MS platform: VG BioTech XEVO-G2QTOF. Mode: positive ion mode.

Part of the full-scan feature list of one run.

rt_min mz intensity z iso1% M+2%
2.77 113.964 2.8e2 - - -
2.78 392.150 5.0e2 - - -
2.79 186.960 5.3e2 - - -
2.79 110.020 4.7e2 - - -
2.79 128.951 3.0e2 - - -
2.79 199.986 2.9e2 - - -
2.79 141.959 3.6e2 - - -
2.80 186.954 4.3e2 - - -
2.80 158.004 3.8e2 - - -
2.80 130.967 3.9e2 - - -
2.80 182.986 3.0e2 - - -
2.82 111.020 5.2e2 - - -
2.82 113.964 3.0e2 - - -
2.83 413.145 5.3e2 - - -
2.83 206.103 4.7e2 - - -
2.83 182.044 3.2e2 - - -
2.83 475.975 3.5e2 - - -
2.84 474.980 2.7e2 - - -
2.84 529.238 3.6e2 - - -
2.84 146.060 2.8e2 - - -
2.84 159.092 3.1e2 - - -
2.84 344.107 4.9e2 - - -
2.84 325.099 4.2e2 - - -
2.84 117.092 4.2e2 - - -
2.84 399.120 3.1e2 - - -
2.84 363.110 3.1e2 - - -
2.85 475.988 4.6e2 - - -
2.85 164.037 3.7e2 - - -
2.85 546.207 2.9e2 - - -
2.85 380.065 3.9e2 - - -
2.85 474.971 3.7e2 - - -
2.85 307.164 3.2e2 - - -
2.85 763.162 5.9e2 1 35 -
2.85 477.984 3.1e2 - - -
2.86 616.098 2.7e2 - - -
2.86 171.149 2.8e2 - - -
2.86 307.169 3.5e2 - - -
2.86 537.149 2.6e2 - - -
2.86 182.045 4.9e2 - - -
2.86 196.048 3.4e2 - - -
